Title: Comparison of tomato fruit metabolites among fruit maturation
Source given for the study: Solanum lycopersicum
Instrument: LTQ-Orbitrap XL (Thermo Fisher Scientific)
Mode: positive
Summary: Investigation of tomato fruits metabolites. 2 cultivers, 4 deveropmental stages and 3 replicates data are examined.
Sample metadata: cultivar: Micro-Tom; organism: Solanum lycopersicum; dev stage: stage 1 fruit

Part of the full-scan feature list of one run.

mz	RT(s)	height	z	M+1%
322.077	79	1.6e5	-	-
144.102	79	1.6e5	-	-
206.066	79	1.5e5	-	-
154.086	79	1.3e5	-	-
192.087	79	1.3e5	-	-
239.112	79	1.3e5	-	-
120.066	79	1.3e5	-	-
470.144	79	1.0e5	-	-
211.058	79	9.7e4	-	-
233.059	79	9.4e4	-	-
133.032	79	9.0e4	-	-
199.153	79	7.9e4	-	-
152.071	79	7.7e4	-	-
256.139	79	7.7e4	-	-
233.113	79	5.7e4	-	-
327.471	79	5.6e4	-	-
786.142	79	5.4e4	-	-
174.113	79	4.8e4	-	-
189.741	79	4.7e4	-	-
500.118	79	4.2e4	-	-
426.104	79	4.1e4	-	-
189.758	79	4.1e4	-	-
577.873	79	3.7e4	-	-
599.058	80	2.4e5	-	-
631.008	80	1.5e5	-	-
404.035	80	1.3e5	2	34
224.095	80	8.2e4	-	-
344.091	80	7.5e4	-	-
151.152	80	7.4e4	-	-
142.638	80	6.6e4	-	-
173.140	80	6.0e4	-	-
500.048	80	5.6e4	-	-
630.000	80	4.9e4	-	-
230.986	80	4.3e4	-	-
577.788	80	4.2e4	-	-
791.085	80	3.4e4	-	-
435.977	80	3.2e4	-	-
286.092	82	1.9e5	-	-
601.047	82	1.1e5	-	-
807.062	82	9.0e4	1	22
436.985	82	6.3e4	-	-
446.052	82	4.6e4	-	-
442.976	82	4.3e4	-	-
621.053	82	4.0e4	-	-
650.215	82	4.0e4	-	-
429.026	82	3.4e4	-	-
314.144	83	1.3e5	-	-
212.008	83	1.2e5	-	-
437.104	83	9.9e4	-	-
381.079	83	9.2e4	-	-
305.063	84	2.1e5	-	-
393.983	84	7.6e4	-	-
205.071	84	3.8e4	-	-
335.074	84	3.4e4	-	-
587.094	84	3.1e4	-	-
221.092	86	2.6e5	-	-
398.202	86	2.1e5	1	24
241.155	86	2.1e5	-	-
158.045	86	1.6e5	-	-
225.043	86	1.1e5	-	-
402.160	86	1.1e5	-	-
423.008	86	1.0e5	-	-
327.466	86	5.4e4	-	-
247.165	86	5.0e4	-	-
175.087	86	4.4e4	-	-
631.198	86	4.3e4	-	-
193.082	86	3.6e4	-	-
302.039	86	3.5e4	-	-
157.021	86	3.2e4	-	-
287.980	87	1.7e5	-	-
322.107	87	1.2e5	-	-
307.150	87	7.7e4	-	-
603.072	87	6.4e4	-	-
346.117	87	6.2e4	-	-
236.999	87	5.1e4	-	-
214.011	87	4.5e4	-	-
392.228	87	4.3e4	-	-
214.071	89	2.3e5	-	-
232.082	89	2.0e5	-	-
474.218	89	1.4e5	1	20
277.092	89	1.0e5	-	-
262.998	89	1.0e5	-	-
133.099	89	7.0e4	-	-
363.176	89	6.7e4	-	-
448.181	89	6.4e4	-	-
345.166	89	6.0e4	-	-
397.056	89	5.9e4	-	-
220.081	89	5.2e4	-	-
200.055	89	4.9e4	-	-
272.008	89	4.0e4	-	-
294.155	89	3.6e4	-	-
321.166	89	3.5e4	-	-
577.559	89	3.2e4	-	-
438.270	89	3.1e4	-	-
136.076	90	3.0e5	-	-
176.092	90	2.8e5	-	-
188.055	90	1.4e5	-	-
374.108	90	1.3e5	1	13
362.086	90	8.9e4	-	-
307.186	90	5.7e4	-	-
408.186	90	5.4e4	-	-
319.150	90	4.7e4	-	-
136.508	90	4.3e4	-	-
123.044	90	4.0e4	-	-
450.270	90	3.2e4	-	-
524.197	92	1.2e5	1	24
176.128	92	4.8e4	-	-
139.050	92	4.5e4	-	-
170.045	92	3.2e4	-	-
577.431	92	3.1e4	-	-
206.102	93	3.1e5	-	-
704.225	93	2.0e5	1	38
342.139	93	6.9e4	-	-
242.982	93	6.3e4	-	-
475.192	93	5.8e4	-	-
426.009	93	5.2e4	-	-
339.059	93	3.9e4	-	-
411.044	93	3.7e4	-	-
456.207	93	3.6e4	-	-
577.535	93	3.2e4	3	76
328.125	94	1.7e5	-	-
425.213	94	7.2e4	-	-
327.454	94	6.1e4	-	-
268.108	94	5.5e4	-	-
332.074	94	5.5e4	-	-
166.072	94	5.2e4	-	-
268.111	94	4.5e4	-	-
818.292	94	3.2e4	1	58
431.202	95	1.3e5	-	-
269.101	95	9.0e4	-	-
327.462	95	5.7e4	-	-
378.081	95	5.1e4	-	-
278.087	95	4.1e4	-	-
313.176	95	3.1e4	-	-
160.076	97	2.8e5	-	-
171.113	97	5.4e4	-	-
384.223	97	4.7e4	-	-
664.230	97	4.3e4	-	-
528.368	97	3.4e4	1	37
414.176	98	4.5e4	-	-
327.155	99	7.0e4	-	-
268.099	99	7.0e4	-	-
191.103	99	5.1e4	-	-
235.176	99	5.0e4	-	-
390.212	99	4.8e4	-	-
368.155	99	3.9e4	-	-
235.175	99	3.3e4	-	-
145.050	101	2.1e5	-	-
172.060	101	8.5e4	-	-
302.087	101	3.7e4	-	-
370.197	101	3.2e4	-	-
154.050	102	9.7e4	-	-
140.034	102	4.6e4	-	-
187.155	102	4.5e4	-	-
233.113	104	1.2e5	-	-
356.156	104	3.5e4	-	-
212.092	104	3.4e4	-	-
145.050	105	2.2e5	-	-
270.155	105	1.6e5	-	-
229.155	105	1.4e5	1	12
149.081	105	7.4e4	-	-
333.265	105	3.2e4	-	-
327.450	105	3.1e4	-	-
512.197	107	1.7e5	1	18
328.160	107	1.6e5	1	14
267.098	107	1.0e5	-	-
311.134	107	6.3e4	-	-
167.136	107	3.6e4	-	-
336.122	109	1.8e5	-	-
322.107	109	1.1e5	-	-
383.145	110	9.0e4	-	-
284.134	110	8.5e4	-	-
267.107	110	3.4e4	-	-
269.175	110	3.2e4	-	-
151.096	112	7.4e4	-	-
614.229	114	5.7e4	-	-
199.152	114	4.5e4	-	-
234.097	116	5.7e4	-	-
251.034	116	4.7e4	-	-
282.155	116	3.9e4	-	-
115.039	118	2.7e5	-	-
322.150	118	8.5e4	-	-
219.134	118	5.9e4	-	-
116.071	118	3.4e4	-	-
473.105	118	3.2e4	-	-
206.102	120	1.1e5	-	-
325.113	122	2.1e5	-	-
298.150	122	1.7e5	1	11
184.060	124	2.4e5	-	-
124.039	124	1.2e5	-	-
199.096	124	1.0e5	-	-
217.107	124	8.9e4	-	-
174.076	124	6.8e4	-	-
348.129	124	6.7e4	-	-
181.086	124	5.0e4	-	-
240.144	124	3.8e4	-	-
151.039	124	3.6e4	-	-
223.118	126	7.1e4	-	-
140.034	130	6.6e4	-	-
327.451	130	4.2e4	-	-
235.177	132	4.6e4	-	-
416.119	132	3.8e4	-	-
151.075	132	3.1e4	-	-
280.995	133	5.6e4	-	-
327.443	133	4.1e4	-	-
235.184	135	6.4e4	-	-
314.144	137	1.3e5	1	9
252.108	138	4.4e4	-	-
297.118	138	3.3e4	-	-
189.039	140	2.2e5	-	-
277.013	140	5.0e4	-	-
229.032	140	4.6e4	-	-
245.006	142	7.4e4	-	-
538.127	142	5.1e4	-	-
286.092	143	2.9e5	1	13
327.424	143	3.8e4	-	-
306.975	143	3.6e4	-	-
305.967	143	3.5e4	-	-
143.034	145	1.4e5	-	-
161.044	145	1.4e5	-	-
235.184	145	6.8e4	-	-
291.002	145	4.2e4	-	-
376.046	145	3.3e4	-	-
383.145	146	1.3e5	1	19
199.154	148	4.3e4	-	-
427.171	150	3.2e4	-	-
240.134	151	3.5e4	-	-
177.106	153	3.8e4	-	-
120.081	154	3.0e5	-	-
191.081	154	6.1e4	-	-
353.197	154	4.6e4	-	-
185.165	156	1.6e5	2	18
369.322	156	1.0e5	1	25
225.087	156	3.8e4	-	-
175.087	156	3.6e4	-	-
567.379	157	3.7e4	-	-
190.107	158	7.5e4	-	-
166.081	160	6.1e4	-	-
199.157	160	4.9e4	-	-
327.441	160	3.2e4	-	-
209.092	161	3.1e4	-	-
166.084	162	2.8e5	-	-
422.166	164	1.8e5	1	20
166.075	164	4.3e4	-	-
186.173	164	4.1e4	-	-
834.909	164	3.3e4	-	-
149.060	165	1.2e5	1	11
570.218	165	5.5e4	-	-
167.083	165	5.1e4	-	-
131.049	165	4.9e4	-	-
166.074	165	4.1e4	-	-
166.069	165	4.0e4	-	-
331.165	165	3.8e4	-	-
166.102	165	3.3e4	-	-
166.099	165	3.2e4	-	-
342.141	166	1.6e5	1	18
199.160	166	5.3e4	-	-
282.055	166	3.4e4	-	-
266.011	168	8.6e4	-	-
250.039	168	7.8e4	-	-
508.202	168	5.9e4	1	28
103.054	168	5.2e4	-	-
467.118	169	6.9e4	1	23
650.208	169	6.1e4	1	29
502.155	169	3.3e4	-	-
485.129	171	7.4e4	1	23
199.161	171	5.1e4	-	-
305.066	171	4.8e4	-	-
166.098	171	4.2e4	-	-
120.074	171	3.9e4	-	-
120.084	171	3.7e4	-	-
166.077	171	3.7e4	-	-
378.043	171	3.5e4	-	-
382.186	171	3.3e4	-	-
189.742	171	3.1e4	-	-
209.128	174	1.0e5	-	-
141.055	175	3.4e4	-	-
235.177	177	4.7e4	-	-
374.108	179	7.2e4	1	19
138.091	179	5.0e4	-	-
149.023	179	3.6e4	-	-
110.009	179	3.4e4	-	-
298.115	179	3.2e4	-	-
195.088	181	2.9e5	-	-
265.023	181	7.4e4	-	-
262.165	181	7.1e4	-	-
320.134	181	5.9e4	-	-
234.134	181	4.8e4	-	-
327.449	181	4.6e4	-	-
350.090	186	4.0e4	-	-
482.187	188	5.6e4	1	21
181.122	192	5.0e4	-	-
177.034	194	1.1e5	-	-
371.316	194	7.5e4	-	-
131.070	194	4.9e4	-	-
130.526	194	4.5e4	-	-
310.150	196	1.7e5	1	19
113.060	196	9.3e4	-	-
293.123	196	4.9e4	-	-
184.986	196	4.2e4	-	-
204.027	196	4.2e4	-	-
380.228	196	3.0e4	-	-
390.139	198	5.0e4	-	-
325.149	198	4.2e4	-	-
130.008	198	3.1e4	-	-
129.127	202	4.9e4	-	-
163.097	202	3.4e4	-	-
158.003	204	2.6e5	-	-
186.173	204	3.3e4	-	-
113.964	208	4.2e4	-	-
199.163	208	4.2e4	-	-
171.992	208	3.5e4	-	-
283.263	208	3.0e4	-	-
235.184	210	6.2e4	-	-
376.047	210	3.2e4	-	-
102.034	210	3.0e4	-	-
327.479	212	3.4e4	-	-
176.032	212	3.2e4	-	-
1120.729	218	3.5e4	-	-
577.630	218	3.1e4	-	-
359.104	220	5.0e4	-	-
227.103	222	4.6e4	-	-
235.174	222	3.6e4	-	-
155.003	224	7.3e4	-	-
220.039	224	5.1e4	-	-
146.118	224	4.3e4	-	-
279.988	224	3.3e4	-	-
141.959	226	2.5e5	-	-
391.284	226	2.1e5	-	-
327.462	226	4.1e4	-	-
834.407	228	3.8e4	1	41
111.044	229	7.4e4	-	-
199.164	229	4.7e4	-	-
104.115	229	4.5e4	-	-
167.013	231	9.7e4	-	-
141.091	231	8.9e4	-	-
173.117	231	3.3e4	-	-
125.986	233	1.9e5	-	-
123.080	233	9.1e4	-	-
187.097	233	9.1e4	-	-
155.107	233	8.0e4	-	-
204.123	233	7.6e4	-	-
113.132	233	7.5e4	-	-
134.987	233	6.4e4	-	-
232.154	233	5.9e4	-	-
213.149	233	4.0e4	-	-
158.118	235	7.3e4	-	-
327.457	235	3.1e4	-	-
171.102	239	1.0e5	1	12
231.170	239	7.1e4	-	-
111.080	239	3.8e4	-	-
159.102	239	3.8e4	-	-
235.175	239	3.6e4	-	-
195.088	241	3.2e5	1	11
169.086	241	1.6e5	-	-
235.186	243	4.3e4	-	-
298.150	243	3.4e4	-	-
122.096	245	1.8e5	-	-
105.070	245	8.1e4	-	-
235.176	245	4.5e4	-	-
285.170	253	3.1e4	-	-
280.049	255	5.1e4	-	-
124.039	255	4.8e4	-	-
195.123	257	4.8e4	-	-
179.070	261	3.7e4	-	-
257.138	261	3.4e4	-	-
310.150	263	4.4e4	-	-
102.055	263	4.2e4	-	-
236.178	263	3.1e4	-	-
197.117	264	5.4e4	-	-
418.243	266	3.3e4	-	-
235.184	268	6.5e4	-	-
244.238	268	6.1e4	-	-
327.474	268	4.3e4	-	-
406.243	268	3.1e4	-	-
279.159	272	4.3e4	-	-
309.144	272	3.4e4	-	-
199.167	276	5.0e4	-	-
125.096	276	3.0e4	-	-
266.069	280	5.9e4	-	-
153.091	280	4.1e4	-	-
704.225	282	4.8e4	1	37
271.154	282	4.3e4	-	-
290.160	284	4.3e4	-	-
212.092	284	3.3e4	-	-
132.102	286	1.6e5	-	-
282.021	286	9.2e4	-	-
118.086	286	8.1e4	-	-
284.018	286	7.9e4	-	-
215.128	286	5.6e4	-	-
1146.754	286	4.0e4	-	-
420.259	286	3.5e4	-	-
362.217	288	6.1e4	-	-
166.086	288	5.7e4	-	-
130.050	290	8.1e4	-	-
318.191	290	6.2e4	-	-
130.526	290	3.3e4	-	-
162.076	290	3.2e4	-	-
480.171	292	8.4e4	1	21
239.139	292	8.1e4	-	-
